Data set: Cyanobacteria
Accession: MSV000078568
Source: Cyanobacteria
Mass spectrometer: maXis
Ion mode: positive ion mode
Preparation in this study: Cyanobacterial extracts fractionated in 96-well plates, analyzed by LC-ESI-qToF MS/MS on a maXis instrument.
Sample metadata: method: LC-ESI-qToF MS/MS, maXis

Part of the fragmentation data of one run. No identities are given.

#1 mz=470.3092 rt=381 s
- major (over 20%): 171.0881 177.1110 182.9985 285.1748 287.1583 385.1810 386.1837 393.8055 407.2015 423.7207 450.2452 451.1397 467.2823 468.2775

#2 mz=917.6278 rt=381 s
- major (over 20%): 356.9215 385.1759 498.9407 515.1217 551.3403 658.0024 698.0352 711.9253 779.0234 790.3948 809.0377 871.0443 893.3733 896.3735

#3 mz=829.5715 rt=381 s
- major (over 20%): 140.0950 205.9802 344.2171 385.1715 463.3001 464.3029 507.1617 743.4220 747.3444 748.3675 751.4190 762.0110 821.6745 827.5073

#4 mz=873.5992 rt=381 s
- major (over 20%): 122.0577 273.1605 308.8719 371.1622 375.2448 385.1761 481.8089 507.3212 606.2715 716.0301 749.0753 791.0271 820.0496 857.1403

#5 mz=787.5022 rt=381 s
- major (over 20%): 741.3671 785.5019
- moderate (5 to 20%): 145.0153 217.0811 222.9458 306.1780 328.1861 334.1574 385.1736 387.1797 443.2916 460.2683 718.0869 723.3542

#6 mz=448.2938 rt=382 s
- major (over 20%): 445.2524 446.2457
- moderate (5 to 20%): 133.0844 255.9669 286.1548 365.1456 401.1679 409.1922 416.7460 419.1797 436.9723 445.7635 445.8012 446.7519

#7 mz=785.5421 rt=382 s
- major (over 20%): 385.1915 397.1738 419.2889 435.2141 515.1210 515.8901 675.8040 706.9073 707.0660 743.4216 781.5617 782.5332 783.3980 783.4769

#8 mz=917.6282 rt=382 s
- major (over 20%): 121.0618 342.9230 385.1743 419.1886 421.8679 441.3254 453.1926 551.3664 643.7029 644.8748 677.9752 734.3954 785.4918 913.6348

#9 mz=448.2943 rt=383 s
- major (over 20%): 401.1607 446.2401
- moderate (5 to 20%): 165.0916 226.9481 315.6621 337.2078 375.0176 397.1710 405.1764 417.1966 419.1830 424.2085 442.1865 446.7724

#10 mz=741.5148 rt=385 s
- major (over 20%): 103.0554 277.1017 334.8892 375.2531 376.2511 385.1748 399.1962 447.2221 619.0333 665.1736 699.4019 734.5942 737.4981 739.4568

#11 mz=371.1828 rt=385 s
- major (over 20%): 121.0651 122.1040 127.1531 147.9778 157.0647 189.0381 207.0527 227.1276 228.1414 233.0713 249.1048 345.2078 358.3367 369.2787

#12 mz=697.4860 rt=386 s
- major (over 20%): 139.0726 171.0676 184.1039 288.9184 316.3347 330.9286 331.2146 385.1793 391.2909 571.5659 597.3151 619.8513 670.4247 695.4342

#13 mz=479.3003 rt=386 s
- major (over 20%): 146.0911 175.0992 189.0443 227.0564 329.1976 335.2867 379.1610 397.1707 404.1923 415.1811 420.1970 433.1904 434.2659 456.7556

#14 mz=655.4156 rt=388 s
- major (over 20%): 612.3464 653.4228
- moderate (5 to 20%): 197.9747 251.0780 252.0311 277.0952 331.2361 345.2076 375.2413 521.1516 553.3023 567.3135 652.2326 652.4132

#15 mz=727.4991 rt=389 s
- major (over 20%): 226.9424 375.2488 376.2508 385.1788 463.3223 478.3566 556.4244 574.8239 641.3522 643.0923 649.9075 706.4277 723.5115 725.6847

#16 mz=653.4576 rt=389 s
- major (over 20%): 214.1159 301.1747 364.8795 371.1563 375.2454 385.1774 400.2850 470.2812 484.4165 521.1700 611.3444 643.6071 650.4623 651.4057

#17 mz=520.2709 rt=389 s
- major (over 20%): 183.0984 259.1060 385.1769 385.2290 388.1050 451.1996 453.1612 454.1720 456.1969 470.6583 474.1901 500.2626 517.3812 518.3779

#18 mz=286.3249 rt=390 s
- major (over 20%): 189.0405 284.1639
- moderate (5 to 20%): 121.0969 145.0203 160.1750 163.0309 175.0517 225.2220 230.1613 233.0564 243.9281 284.1957 284.2946 284.3296

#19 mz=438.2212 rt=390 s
- major (over 20%): 165.0903 315.1802
- moderate (5 to 20%): 133.0866 177.1368 209.1171 227.1230 247.2048 291.2302 302.1321 398.1738 401.8672 415.1866 435.2450 435.2742

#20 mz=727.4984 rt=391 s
- major (over 20%): 226.9522 251.8542 286.3008 287.1451 375.2435 385.1816 386.1812 472.5767 479.2532 523.1091 571.0179 617.1063 706.9069 723.5057

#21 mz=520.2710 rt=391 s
- major (over 20%): 109.0634 247.0300 265.0395 325.0325 385.1766 434.2140 451.2331 453.1681 454.1704 456.2101 479.2009 480.2077 504.0570 517.3787

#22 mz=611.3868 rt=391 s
- major (over 20%): 609.3961
- moderate (5 to 20%): 141.0531 509.2661 568.3279 608.3857 609.7385
- minor (up to 5%): 225.9032 259.1186 331.1599 426.7618 445.0576 493.8516 523.3026 567.3211

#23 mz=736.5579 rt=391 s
- major (over 20%): 133.0840 183.0956 215.0543 261.2193 305.2456 371.1703 375.2445 385.1834 552.6518 601.3119 608.4151 664.7325 674.1699 719.4846

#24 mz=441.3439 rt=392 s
- major (over 20%): 315.1782
- moderate (5 to 20%): 121.0649 122.0672 133.0843 161.0626 165.0881 209.1176 247.2053 291.2310 292.2474 316.1810 371.1635 385.1718 407.6679

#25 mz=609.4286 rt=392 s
- major (over 20%): 126.0672 155.0785 199.0928 262.2254 271.9716 347.1741 484.1622 495.3342 509.2628 517.9473 542.2692 557.6122 606.4170 607.3790

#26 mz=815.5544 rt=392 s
- major (over 20%): 149.1032 233.0684 270.3136 331.2324 371.1550 409.9370 509.2707 540.9124 600.1728 719.3467 733.3708 735.0908 749.8988 764.3702

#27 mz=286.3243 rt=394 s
- major (over 20%): 113.1344 145.0107 158.9558 163.1427 172.8916 184.1340 199.9929 205.0761 211.1503 227.1942 235.1022 284.1644 284.2963 284.3363

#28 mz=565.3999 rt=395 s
- major (over 20%): 127.0366 155.0686 185.8660 199.0918 288.1453 294.9485 362.9169 369.2178 425.2148 465.2430 496.0432 520.2279 529.3082 563.3500

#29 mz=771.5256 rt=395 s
- major (over 20%): 158.9584 216.9173 216.9378 226.9511 376.2559 479.9289 570.8613 576.0649 601.2753 622.1816 638.1613 684.9233 715.0411 768.1539

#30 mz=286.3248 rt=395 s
- major (over 20%): 119.1254 139.8857 234.0842 284.1643
- moderate (5 to 20%): 156.8779 176.0219 194.2130 213.1444 244.2545 267.2113 284.3470

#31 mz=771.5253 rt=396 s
- major (over 20%): 141.0531 186.0831 192.0974 214.1129 270.9848 282.9124 375.2482 385.1802 423.0335 461.0074 506.2175 700.2726 727.6917 767.3278

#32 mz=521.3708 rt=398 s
- major (over 20%): 143.0453 155.0655 171.0593 201.1173 214.1216 259.1122 332.3561 381.1860 385.1762 441.1664 453.1644 463.3080 501.4068 519.3317

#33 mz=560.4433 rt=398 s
- major (over 20%): 117.0882 131.0601 136.9336 177.1139 305.2503 323.1233 350.2847 362.1780 403.2305 510.5019 543.3878 544.3984 557.7673 558.8347

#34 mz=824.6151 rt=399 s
- major (over 20%): 133.0847 263.2317 287.1466 305.2444 306.2550 478.8570 480.2470 485.0340 731.3138 738.5154 741.3484 741.4764 765.5150 782.3882

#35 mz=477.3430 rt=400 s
- major (over 20%): 337.1624 366.2957 367.2960
- moderate (5 to 20%): 173.0146 179.0392 199.1300 215.0895 379.1646 379.2079 413.1506 438.1938 440.2267 451.2123 475.2989

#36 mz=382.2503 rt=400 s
- major (over 20%): 95.0831 105.0753 133.1047 159.0638 185.0241 249.1113 281.1579 295.1959 341.2173 363.2938 372.7852 379.2199 379.7273 380.2213

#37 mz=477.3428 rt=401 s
- major (over 20%): 199.0905 366.2980
- moderate (5 to 20%): 171.0621 337.1576 367.3076 379.1548 393.1189 393.1741 397.1743 407.1937 419.0316 444.3105 456.2116 475.3294

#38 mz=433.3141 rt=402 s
- major (over 20%): 366.2956
- moderate (5 to 20%): 199.1240 226.9511 251.1218 300.8255 350.7566 352.7346 367.2975 382.7250 388.1710 409.1794 412.2120 412.7455 431.2761

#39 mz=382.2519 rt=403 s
- major (over 20%): 165.0903 186.0303 269.2151 285.1707 308.3056 317.1803 331.1559 339.6580 342.2153 359.2213 363.2940 363.8042 379.2271 380.2211

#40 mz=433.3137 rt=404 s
- major (over 20%): 128.0432 226.9526 232.9346 255.1618 269.1794 279.9377 293.1316 294.1367 333.1667 366.2961 379.0321 405.0242 412.2325 431.7584

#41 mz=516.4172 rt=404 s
- major (over 20%): 107.0940 158.9708 193.1245 253.1439 265.8466 284.1686 359.2030 421.2260 449.2822 453.1566 488.2469 499.3593 500.3823 514.8109

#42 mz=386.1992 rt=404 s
- major (over 20%): 84.9450 180.0895 302.9036 327.9340 330.3275 341.1525 343.2691 344.9228 362.2232 370.3004 384.2060 384.3698

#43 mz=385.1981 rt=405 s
- major (over 20%): 179.0736 185.0258 195.0957 285.1490 324.3190 335.0459 340.8145 342.2092 360.2264 361.9355 365.2176 382.2697 382.7321 383.2317

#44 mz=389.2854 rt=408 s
- major (over 20%): 216.1296 267.1819 279.1328 279.1627 353.1163 367.2283 386.1120 386.1841 387.1136 387.1752 387.2485 387.2938

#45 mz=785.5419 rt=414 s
- major (over 20%): 243.9345 338.8525 350.2695 365.1535 371.1486 385.1674 389.2627 455.2711 499.3554 506.8807 534.9134 630.8038 756.0646 758.8083

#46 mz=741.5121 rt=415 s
- major (over 20%): 155.0764 165.1034 222.9317 226.9500 230.1134 262.9192 326.8907 399.2058 504.8761 583.1226 612.9505 687.3172 720.5016 737.1441

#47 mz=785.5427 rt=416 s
- major (over 20%): 226.9562 301.1649 366.2917 385.1855 399.1837 430.9248 443.3015 535.5584 672.2612 673.2935 697.1074 726.4695 741.3643 781.5275

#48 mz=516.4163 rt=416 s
- major (over 20%): 130.0373 133.0866 165.0983 166.1021 226.9577 243.1211 253.1417 359.2046 385.1829 421.2395 476.0883 499.3653 500.3596 514.3153

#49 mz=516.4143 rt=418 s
- major (over 20%): 132.9809 139.0751 171.0651 174.0292 178.1166 276.1226 305.2437 315.1927 349.2696 359.2071 457.9372 472.1190 499.3629 500.3705

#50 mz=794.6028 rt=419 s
- major (over 20%): 226.9521 242.9317 243.9314 294.9364 366.2952 490.8940 563.7998 614.7297 664.8105 685.3929 716.7830 722.7836 727.4400 759.8667

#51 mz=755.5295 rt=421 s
- major (over 20%): 226.9502 350.1284 352.2055 389.2724 392.3107 413.2769 448.9126 482.8552 489.0315 581.9414 623.0720 635.1453 750.3532 751.5444

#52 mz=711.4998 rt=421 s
- major (over 20%): 220.9351 226.9501 287.1426 345.2343 366.3033 371.2519 392.3175 428.7714 446.8238 512.8619 566.3880 572.6374 596.0574 709.4567

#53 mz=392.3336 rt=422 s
- major (over 20%): 389.2688 390.2703
- moderate (5 to 20%): 204.8862 233.2063 236.9436 237.1213 248.8926 268.3196 341.2058 354.1546 355.9778 370.9422 372.8302 389.7373

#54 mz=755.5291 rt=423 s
- major (over 20%): 226.9485 389.2665 392.3098 418.8710 752.5095
- moderate (5 to 20%): 368.8984 389.3308 465.2624 508.1018 598.8554 675.9156 702.9216 717.4942 724.4241

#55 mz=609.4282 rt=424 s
- major (over 20%): 185.0563 185.0807 188.9503 226.9514 262.9260 263.1261 366.3015 392.3161 469.2318 491.8302 551.0457 588.9424 607.1566 607.2988

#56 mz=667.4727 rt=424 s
- major (over 20%): 158.9614 227.1289 227.2009 262.1167 312.9576 313.1724 337.0973 352.9044 392.3110 494.8489 607.4164 647.9122 664.4576 665.4241

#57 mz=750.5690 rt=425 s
- major (over 20%): 101.8955 129.9898 141.0134 191.1091 206.0925 214.1136 229.0403 263.1261 392.3128 536.7709 653.2110 670.7048 733.5158 748.5071

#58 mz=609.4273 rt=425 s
- major (over 20%): 149.0751 171.0703 181.0659 226.9501 260.1321 262.1064 320.8919 331.9213 539.2020 547.1882 574.9197 590.9081 603.4039 606.4183

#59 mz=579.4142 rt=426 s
- major (over 20%): 121.0685 172.0659 209.1341 232.9350 235.1249 288.9324 295.2542 303.1500 387.2785 477.4216 508.3422 519.2213 529.2217 577.3718

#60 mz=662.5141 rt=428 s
- major (over 20%): 147.0815 149.1302 175.0914 190.1225 275.2348 284.8708 319.2621 319.9446 397.8567 413.2077 455.3096 484.6536 527.1093 538.3894

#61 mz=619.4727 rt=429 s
- major (over 20%): 155.0690 157.0802 171.0601 173.0778 226.9548 271.1427 275.2342 279.1767 300.9026 319.2654 398.2938 401.0984 442.8828 602.4581

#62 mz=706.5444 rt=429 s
- major (over 20%): 135.0751 228.9497 247.2435 262.9839 383.2873 395.9779 398.9056 430.9084 439.1594 502.8439 544.9570 583.1084 656.7906 689.4946

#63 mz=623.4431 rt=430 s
- major (over 20%): 139.0706 200.1037 214.1135 222.9824 226.9486 350.8885 385.1793 398.2105 486.8705 510.3596 544.3442 619.4336 620.4409 621.4008

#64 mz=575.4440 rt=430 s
- major (over 20%): 121.0709 209.0713 226.9502 275.2422 279.9388 308.1428 329.2012 353.0576 377.2148 397.2898 467.8834 512.8531 526.8770 555.3889

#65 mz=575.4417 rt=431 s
- major (over 20%): 271.9926 319.8850 370.6930 370.8923 378.8442 399.1608 417.1419 420.8893 424.9037 535.9880 551.1305 557.3998 558.3998 572.8814

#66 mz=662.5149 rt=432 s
- major (over 20%): 123.9431 133.0869 220.9342 275.2418 291.2173 302.9190 435.9510 501.9975 530.7766 535.3479 554.2180 597.1521 636.9230 645.4642

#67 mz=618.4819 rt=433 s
- major (over 20%): 87.0416 122.0715 165.0934 171.0577 174.1373 226.9526 232.0860 247.2030 259.9242 410.8375 481.1780 548.3119 583.4166 601.4293

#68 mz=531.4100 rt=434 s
- major (over 20%): 142.0623 165.0884 215.0933 235.1337 262.9134 335.1531 377.7566 461.2277 496.3112 499.3037 529.0907 529.1548 529.3066 529.3668

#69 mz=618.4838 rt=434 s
- major (over 20%): 233.9178 299.9133 337.1086 363.3128 400.1911 413.2533 418.9034 469.3530 486.8785 534.2203 561.3566 601.4370 603.3925 608.2658

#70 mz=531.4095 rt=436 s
- major (over 20%): 121.0714 186.0816 199.0948 230.1205 243.1140 273.9428 287.1371 288.9135 291.2214 340.8721 359.2025 494.2754 512.1839 513.3763

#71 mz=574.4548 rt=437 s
- major (over 20%): 158.9669 217.1034 268.9366 274.0778 288.9100 299.2252 321.1611 345.2802 403.2351 404.2427 467.8766 486.4977 498.0828 571.3688

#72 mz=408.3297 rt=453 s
- major (over 20%): 186.1471 208.1319 371.1639 389.3408
- moderate (5 to 20%): 144.0992 145.0155 187.0833 214.1828 226.9603 273.1777 349.9675 399.9944 405.1728 406.2189

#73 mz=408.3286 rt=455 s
- major (over 20%): 181.0308 186.1488 187.1542 214.1782 242.2092 268.8629 270.2427 273.1876 280.9508 311.2619 312.2562 360.8801 371.1396 381.3365

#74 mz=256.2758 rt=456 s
- major (over 20%): 88.0373 97.0980 102.0961 126.0918 144.0681 202.0072 204.0003 204.1510 219.9169 228.2391 232.0203 236.1314 236.2966 254.1584

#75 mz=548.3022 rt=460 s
- major (over 20%): 226.9464 243.0958 263.1252 273.1774 311.2726 324.2726 384.2570 477.5820 508.9790 511.3094 544.8116 545.2855 545.3679 546.3643

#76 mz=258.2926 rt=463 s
- major (over 20%): 135.0493 165.1234 165.1669 178.9857 188.9906 206.0375 224.2463 226.0168 227.1700 234.9464 244.0367 245.2224 256.1864 256.2664

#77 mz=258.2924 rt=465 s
- major (over 20%): 95.0849 110.1070 128.1063 178.9937 188.1680 197.9129 213.9235 217.9294 233.0561 235.2942 240.1633 244.9856 256.0717 256.2619

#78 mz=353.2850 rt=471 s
- major (over 20%): 105.9990 174.0207 235.1260 239.1279 240.9870 303.1872 307.3000 309.8867 314.2103 331.2969 338.3543 351.1850 351.2432 351.2969

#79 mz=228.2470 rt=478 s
- major (over 20%): 46.8979 97.0985 130.9989 142.0168 158.9685 186.9498 210.2194

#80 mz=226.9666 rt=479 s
- major (over 20%): 118.9432 128.0637 144.0012 158.9622 159.9734 163.9369 166.8821 168.9501 186.9542 187.9630 190.9732 194.1237 202.0519 220.0401

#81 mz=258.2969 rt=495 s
- major (over 20%): 133.0859 163.1391 170.0116 178.9884 180.1047 198.0827 211.1344 215.9292 237.0051 237.0480 240.2696 245.1272 256.2672 256.3027

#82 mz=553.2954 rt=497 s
- major (over 20%): 214.1726 215.1785 262.9198 263.2716 282.9099 288.9211 308.1252 314.9564 417.8960 419.1810 458.7922 550.3768 551.3603 551.7197

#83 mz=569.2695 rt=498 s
- major (over 20%): 158.9929 198.1109 208.9487 226.9484 233.0943 301.1516 302.0812 324.1910 371.1731 430.9125 503.8598 539.5053 551.2202 567.2095

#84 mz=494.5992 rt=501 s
- major (over 20%): 214.1967 226.9509 288.9222 289.9088 306.9330 351.3367 360.0583 418.8867 425.1246 428.8870 445.8527 470.2102 490.2067 492.8184

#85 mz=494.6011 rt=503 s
- major (over 20%): 176.9121 220.9381 226.9488 231.7537 244.2966 288.9200 300.9206 310.8809 348.8601 356.9141 459.3218 475.9092 476.5432 492.2786

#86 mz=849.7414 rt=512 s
- major (over 20%): 270.2414 436.3387 437.3435
- moderate (5 to 20%): 226.9489 242.2114 243.2200 271.2454
- minor (up to 5%): 174.9021 309.1449 313.1498 315.2697 327.2351 349.0629 434.2948

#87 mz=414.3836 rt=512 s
- major (over 20%): 270.2422 271.2424
- moderate (5 to 20%): 171.1405 232.1894 242.2104 243.2094 288.2500 371.1590 396.3460
- minor (up to 5%): 106.0881 172.1425 214.1783 221.7891 272.2520

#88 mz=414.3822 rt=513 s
- major (over 20%): 214.1808 270.2430 271.2455
- moderate (5 to 20%): 171.1375 215.1828 226.2144 227.2046 232.1905 242.2140 272.2499 288.2474 289.2563 371.1650
- minor (up to 5%): 149.0580

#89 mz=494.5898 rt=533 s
- major (over 20%): 158.9691 214.1575 214.1808 226.9544 288.9222 289.1428 416.8737 457.4576 469.1849 484.3531 490.4857 492.8507
- moderate (5 to 20%): 277.2687 426.7063

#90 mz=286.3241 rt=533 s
- major (over 20%): 284.2940
- moderate (5 to 20%): 122.0562 159.1197 200.9800 218.1274 241.8605 268.1175 268.3033 269.7590 270.2952

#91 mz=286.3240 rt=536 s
- major (over 20%): 127.1493 174.0612 217.8835 245.2704 259.1262 284.2946
- moderate (5 to 20%): 98.9603 107.9632 149.0966 201.8922 204.9915 245.0049 252.0986 271.1366
